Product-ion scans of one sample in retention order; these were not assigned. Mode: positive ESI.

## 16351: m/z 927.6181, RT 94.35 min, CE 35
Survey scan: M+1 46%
strong (>30%): 464.410
medium (5-30%): 909.587 873.472 865.498 855.627 786.136 642.539 395.210 310.244
weak (<5%): 699.599 666.612 639.636

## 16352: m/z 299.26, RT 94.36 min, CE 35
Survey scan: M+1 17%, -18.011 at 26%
strong (>30%): 281.064 263.228
medium (5-30%): 256.739 245.140 243.070 241.270 200.976 191.039 167.092
weak (<5%): 259.242 253.158 242.108 215.221 213.210 199.205 185.953 142.849 139.115 131.102 122.849

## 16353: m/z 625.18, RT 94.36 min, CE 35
strong (>30%): 589.333 539.265
medium (5-30%): 607.265 567.344 566.336 565.351 552.258 547.254 540.350 538.370 511.282 454.072 313.311 312.368
weak (<5%): 610.370 606.145 553.370 551.343 543.369 541.442 534.282 521.248 512.383 510.479 497.479 495.409 476.250 453.132 426.299 417.266 391.273 390.272 286.190 228.071 227.085 201.067

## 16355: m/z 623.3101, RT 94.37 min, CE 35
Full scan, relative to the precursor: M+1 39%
strong (>30%): 538.261
medium (5-30%): 565.307 510.357 453.201 312.304
weak (<5%): 520.270 501.395 494.450 475.267 425.186 416.235 390.231 364.307 227.078

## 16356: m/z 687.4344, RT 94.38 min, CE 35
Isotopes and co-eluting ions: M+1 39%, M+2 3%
strong (>30%): 345.349 344.234
weak (<5%): 669.600 652.239 644.922 629.518 626.390 620.654 615.228 572.801

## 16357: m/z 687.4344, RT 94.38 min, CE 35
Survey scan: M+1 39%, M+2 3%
strong (>30%): 671.246 346.390 345.277 344.271
medium (5-30%): 673.109 661.265 660.268 654.104 653.195 645.542 643.237 603.112 582.394 570.528 566.473 513.322 509.352 378.676
weak (<5%): 657.630 656.466 591.646 558.875 553.530 480.708 461.350 415.324 393.316 381.295

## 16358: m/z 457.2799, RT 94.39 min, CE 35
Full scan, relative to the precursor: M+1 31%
strong (>30%): 344.356
weak (<5%): 440.770 439.403 438.341 372.376 371.086 328.240

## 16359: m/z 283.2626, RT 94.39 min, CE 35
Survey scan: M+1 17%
strong (>30%): 265.226
medium (5-30%): 247.276 241.158 198.980 164.861
weak (<5%): 254.909 227.059 220.017 213.198 191.203 185.172 180.854 178.898 177.203 171.082 163.212 157.094 153.011 143.072 139.106 135.093 124.859 122.906 121.035 98.853 95.005 84.999

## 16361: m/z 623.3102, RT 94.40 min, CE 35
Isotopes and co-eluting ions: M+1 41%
strong (>30%): 538.260
medium (5-30%): 565.176 510.289 453.149 312.262
weak (<5%): 605.435 520.394 501.511 496.363 494.423 475.337 425.191 416.285 390.243 364.292 277.175 227.002

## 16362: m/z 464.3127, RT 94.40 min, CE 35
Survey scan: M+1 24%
strong (>30%): 446.337
medium (5-30%): 310.431
weak (<5%): 292.473

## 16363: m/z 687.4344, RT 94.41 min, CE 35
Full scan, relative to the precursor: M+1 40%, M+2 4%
strong (>30%): 671.440 661.087 653.301 476.089 346.352 344.368
medium (5-30%): 662.510 655.955 645.528 643.541 633.431 618.478 578.833 545.954 527.495 525.347 521.317 504.062 501.657 467.369 437.531 402.279 378.051 329.158 241.156
weak (<5%): 682.362 670.493 644.897 611.196 599.206 566.088 513.168

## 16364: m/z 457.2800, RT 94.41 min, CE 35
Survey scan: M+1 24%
strong (>30%): 344.353
weak (<5%): 438.808 425.422

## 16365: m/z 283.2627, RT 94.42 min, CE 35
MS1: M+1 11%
strong (>30%): 265.294
medium (5-30%): 247.293 227.089 212.970 199.160 185.134
weak (<5%): 255.228 239.047 223.184 207.105 195.036 171.005 164.956 163.008 157.131 154.919 152.887 145.130 143.066 140.917 138.990 137.074 128.899 122.969 121.093 114.845 101.024

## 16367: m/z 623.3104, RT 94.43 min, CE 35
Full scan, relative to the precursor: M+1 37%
strong (>30%): 538.258
medium (5-30%): 565.354 510.358 453.222 312.194
weak (<5%): 605.360 520.316 496.291 494.404 475.290 425.215 416.208 390.353 388.291 364.263 303.331 227.070

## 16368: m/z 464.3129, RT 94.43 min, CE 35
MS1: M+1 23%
strong (>30%): 446.323
medium (5-30%): 310.339
weak (<5%): 390.373 292.346

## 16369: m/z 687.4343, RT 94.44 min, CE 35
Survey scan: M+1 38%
strong (>30%): 671.371 346.351 345.367 344.392
medium (5-30%): 653.462 650.342 567.399 545.872 542.487 481.128 479.285 404.442 239.260
weak (<5%): 680.567 657.403 651.427 647.212 644.217 638.552 617.285 604.398 595.967 566.368 540.959 535.767 532.228 509.320 473.390 437.069 392.836 387.659 286.967 223.225

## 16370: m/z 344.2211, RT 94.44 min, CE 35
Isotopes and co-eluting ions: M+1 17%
strong (>30%): 316.351 315.249 223.166 222.154
medium (5-30%): 314.390 261.195 260.199 259.235 243.073 242.176 241.221 231.228 230.200 229.046 224.176 212.182 176.051 169.213 136.053 135.010 112.002
weak (<5%): 328.303 327.364 244.137 211.114 203.151 188.014 185.198 181.112 177.047 175.062 162.911 161.051 160.041 137.038 98.963

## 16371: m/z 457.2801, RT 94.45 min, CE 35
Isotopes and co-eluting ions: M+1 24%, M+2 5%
strong (>30%): 344.280
weak (<5%): 425.092 372.380 335.229

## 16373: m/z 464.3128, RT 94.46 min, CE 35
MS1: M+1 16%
strong (>30%): 446.335
medium (5-30%): 310.380 292.357
weak (<5%): 390.386 173.045

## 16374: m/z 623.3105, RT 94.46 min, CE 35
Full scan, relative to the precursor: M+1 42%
strong (>30%): 539.316 538.303
medium (5-30%): 565.314 511.359 510.336 453.175 312.224
weak (<5%): 605.453 589.393 566.321 552.291 547.248 520.428 494.312 475.386 454.304 425.270 416.298 390.258 388.285 364.346 313.261 277.242 227.101

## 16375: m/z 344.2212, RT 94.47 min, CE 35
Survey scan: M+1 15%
strong (>30%): 316.364 315.263 260.233 242.100 223.206 136.042
medium (5-30%): 261.286 259.221 243.169 241.113 231.018 230.102 228.900 224.189 222.170 212.207 210.971 202.044 200.928 169.180 167.931 162.117 145.007 134.972
weak (<5%): 328.255 327.227 262.967 262.187 198.916 187.003 179.104 178.135 177.083 176.228 146.034 136.965

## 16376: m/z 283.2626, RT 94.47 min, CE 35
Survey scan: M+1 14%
strong (>30%): 265.192
medium (5-30%): 247.177 213.129 199.038 185.139 171.198
weak (<5%): 255.224 241.064 227.064 194.976 191.151 176.978 163.022 157.036 153.088 149.187 143.042 140.939 135.066 129.088 126.974 111.950 99.041

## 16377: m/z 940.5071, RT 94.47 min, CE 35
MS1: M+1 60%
strong (>30%): 922.980 922.377 921.726 868.905 715.013 680.384 674.500 628.070 625.324 615.284 583.770 485.396 476.447
medium (5-30%): 917.390 894.897 817.764 792.290 775.900 770.394 740.576 733.453 670.543 613.596

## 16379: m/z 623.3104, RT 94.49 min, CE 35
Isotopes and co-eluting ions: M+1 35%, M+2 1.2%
strong (>30%): 539.255 538.296
medium (5-30%): 589.254 565.221 511.319 510.288 453.178 313.286 312.208
weak (<5%): 607.308 606.417 566.264 552.386 551.590 547.199 521.387 520.356 495.365 494.352 476.455 475.397 455.310 454.215 426.221 425.237 411.246 391.186 390.301 388.179 365.297 364.222 362.347 303.332 277.247 228.173 227.270

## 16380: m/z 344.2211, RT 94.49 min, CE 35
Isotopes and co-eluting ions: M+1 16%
strong (>30%): 316.276 315.218 242.123 223.195 222.223
medium (5-30%): 260.212 259.100 243.058 241.107 230.165 229.023 224.200 214.163 213.219 212.067 211.096 202.168 144.970 136.038 134.981 112.963
weak (<5%): 309.149 261.144 232.105 197.128 183.120 178.198 177.154 175.811 173.115 168.042 162.991 160.119 154.105 99.071 98.090

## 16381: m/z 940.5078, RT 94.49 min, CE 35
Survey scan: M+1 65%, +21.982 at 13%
strong (>30%): 922.475 904.148
medium (5-30%): 902.124 876.701 803.178 783.128 624.524 619.733

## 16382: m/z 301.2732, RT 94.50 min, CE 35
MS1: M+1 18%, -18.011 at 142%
strong (>30%): 284.151 260.039 241.089 240.186 223.942 146.094 143.841

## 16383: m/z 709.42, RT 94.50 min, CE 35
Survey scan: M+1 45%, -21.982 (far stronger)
strong (>30%): 366.211
medium (5-30%): 650.339 360.865 332.892
weak (<5%): 699.987 691.852 690.717 662.943 649.674 624.291 623.423 614.902 504.785 424.437 409.308 366.858 355.322

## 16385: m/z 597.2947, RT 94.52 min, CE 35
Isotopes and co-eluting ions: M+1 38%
strong (>30%): 513.282 512.242
medium (5-30%): 449.298
weak (<5%): 484.224 450.285 364.290 252.239 251.225

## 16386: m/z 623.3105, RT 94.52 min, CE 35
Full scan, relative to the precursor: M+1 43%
strong (>30%): 539.287 538.261
medium (5-30%): 511.399 510.275 453.198 312.204
weak (<5%): 607.308 605.470 589.229 566.248 565.276 552.327 547.380 540.327 521.286 520.213 501.562 496.297 495.438 494.450 476.323 475.349 454.204 426.291 425.279 416.210 407.276 391.313 390.356 388.305 383.356 364.415 362.412 313.259 277.216 227.114

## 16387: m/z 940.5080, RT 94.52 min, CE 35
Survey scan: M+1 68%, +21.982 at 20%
strong (>30%): 922.865 904.550 879.949 855.763 855.124 837.489 700.635 674.105 579.421
medium (5-30%): 921.579 593.437 289.183

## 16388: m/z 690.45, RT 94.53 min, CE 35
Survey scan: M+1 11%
strong (>30%): 347.296 346.296 345.399 344.371
medium (5-30%): 673.055 672.286 667.999 662.078 654.450 644.287 633.786 623.240 570.309 510.177 430.342 397.658
weak (<5%): 657.011 643.386 632.068 630.491 604.970 589.406 577.432 557.475 536.502 532.449 520.706 491.385 469.267 453.250 395.214 366.310 309.784 262.169

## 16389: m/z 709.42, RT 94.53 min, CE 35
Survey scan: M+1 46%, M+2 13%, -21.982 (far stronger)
strong (>30%): 366.311
medium (5-30%): 663.492
weak (<5%): 691.696 690.655 670.365 661.785 659.343 652.980 608.543 543.350 486.706 432.157 431.429 408.162 403.325 398.172 391.184 314.325

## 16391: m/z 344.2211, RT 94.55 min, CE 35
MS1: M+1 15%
strong (>30%): 314.324 259.123 241.238 222.192 135.050
medium (5-30%): 325.843 229.138 211.069 185.027 167.926 154.094 145.094
weak (<5%): 226.111 222.970 188.943 187.071 183.123 174.836 173.150 150.979

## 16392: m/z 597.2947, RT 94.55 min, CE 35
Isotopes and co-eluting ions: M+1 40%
strong (>30%): 513.343 512.211
medium (5-30%): 450.311 449.289 251.181
weak (<5%): 484.325 427.134 364.205

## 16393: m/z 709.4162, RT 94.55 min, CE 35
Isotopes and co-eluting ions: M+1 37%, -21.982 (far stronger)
strong (>30%): 366.346
medium (5-30%): 623.357
weak (<5%): 700.667 692.362 691.488 690.615 662.309 649.308 647.482 624.376 620.891 616.361 611.754 605.430 602.928 544.486 542.164 527.466 467.550 465.412 408.161

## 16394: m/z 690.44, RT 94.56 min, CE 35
strong (>30%): 346.429 345.377
medium (5-30%): 657.225 654.530 623.661 549.480 360.942 344.205 321.280 220.968
weak (<5%): 637.533 633.406 406.449 378.361

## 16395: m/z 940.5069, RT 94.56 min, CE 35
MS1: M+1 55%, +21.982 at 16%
strong (>30%): 924.333 923.394 905.252 895.128 828.319 780.978 671.526 648.768
medium (5-30%): 758.235 754.716 623.271 507.660 307.125 293.033

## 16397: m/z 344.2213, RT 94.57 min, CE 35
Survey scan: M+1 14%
strong (>30%): 314.351 241.190 222.244
medium (5-30%): 259.217 229.241 211.052 209.197 199.174 183.143 176.983 175.061 134.938 97.994
weak (<5%): 256.918 243.218 226.967 212.981 208.118 200.959 196.191 172.974 150.983 145.015 143.128 137.075 132.975 112.137

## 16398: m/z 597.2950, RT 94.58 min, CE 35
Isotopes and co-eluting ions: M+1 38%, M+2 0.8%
strong (>30%): 513.238 512.249
medium (5-30%): 449.298 251.234
weak (<5%): 484.281 450.334 427.181 364.177

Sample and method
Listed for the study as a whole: food metagenome, blank sample
MS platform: LTQ-FT (Thermo Fisher Scientific)
This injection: food: Pork sausage Vienna; organism: food metagenome
Data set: Untargeted metabolome analysis of foods using LC-MS (1)
